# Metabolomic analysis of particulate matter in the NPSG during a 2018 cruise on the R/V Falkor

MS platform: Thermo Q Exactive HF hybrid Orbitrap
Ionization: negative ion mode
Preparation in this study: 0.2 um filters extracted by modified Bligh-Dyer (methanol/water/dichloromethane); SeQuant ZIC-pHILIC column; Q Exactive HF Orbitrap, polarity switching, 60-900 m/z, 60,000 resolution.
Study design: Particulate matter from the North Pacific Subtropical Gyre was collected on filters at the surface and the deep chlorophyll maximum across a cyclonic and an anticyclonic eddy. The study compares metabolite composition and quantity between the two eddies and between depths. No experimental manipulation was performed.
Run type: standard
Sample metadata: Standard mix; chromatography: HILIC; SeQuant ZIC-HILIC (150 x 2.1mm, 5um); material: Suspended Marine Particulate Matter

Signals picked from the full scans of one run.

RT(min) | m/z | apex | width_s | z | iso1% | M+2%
12.73 | 97.040 | 2.0e5 | 23 | - | - | -
12.73 | 227.330 | 1.7e5 | 42 | - | - | -
12.73 | 134.071 | 1.7e5 | 22 | - | - | -
12.73 | 74.024 | 1.6e5 | 29 | - | - | -
12.73 | 157.015 | 1.2e5 | 35 | - | - | -
12.73 | 174.974 | 1.1e5 | 27 | - | - | -
12.73 | 108.056 | 1.0e5 | 9 | - | - | -
12.74 | 187.062 | 2.1e5 | 12 | - | - | -
12.74 | 228.089 | 1.1e5 | 6 | - | - | -
12.74 | 114.973 | 9.3e4 | 7 | - | - | -
12.74 | 142.040 | 8.8e4 | 8 | - | - | -
12.74 | 174.067 | 6.8e4 | 6 | - | - | -
12.76 | 348.870 | 1.2e5 | 5 | - | - | -
12.76 | 146.024 | 7.2e4 | 13 | - | - | -
12.77 | 201.078 | 1.2e5 | 11 | - | - | -
12.79 | 103.998 | 2.1e5 | 16 | - | - | -
12.79 | 94.963 | 1.2e5 | 14 | - | - | -
12.79 | 249.970 | 1.0e5 | 18 | - | - | -
12.79 | 346.872 | 7.8e4 | 13 | - | - | -
12.80 | 208.949 | 1.6e5 | 10 | - | - | -
12.82 | 130.040 | 4.7e5 | 13 | - | - | -
12.82 | 171.067 | 4.3e5 | 10 | - | - | -
12.82 | 147.067 | 3.0e5 | 10 | - | - | -
12.82 | 175.062 | 2.4e5 | 10 | - | - | -
12.82 | 116.024 | 1.9e5 | 12 | - | - | -
12.82 | 136.978 | 1.6e5 | 21 | - | - | -
12.82 | 216.089 | 1.6e5 | 7 | - | - | -
12.82 | 160.051 | 1.6e5 | 13 | - | - | -
12.82 | 78.918 | 1.1e5 | 9 | - | - | -
12.82 | 204.089 | 8.9e4 | 6 | - | - | -
12.82 | 127.039 | 8.6e4 | 6 | - | - | -
12.82 | 117.003 | 7.6e4 | 10 | - | - | -
12.83 | 105.045 | 4.7e5 | 5 | - | - | -
12.83 | 122.035 | 4.1e5 | 5 | - | - | -
12.83 | 157.051 | 4.1e5 | 11 | - | - | -
12.83 | 123.055 | 3.9e5 | 26 | - | - | -
12.83 | 60.957 | 3.0e5 | 32 | - | - | -
12.83 | 133.051 | 2.9e5 | 11 | - | - | -
12.83 | 149.046 | 2.4e5 | 15 | - | - | -
12.83 | 108.019 | 2.4e5 | 9 | - | - | -
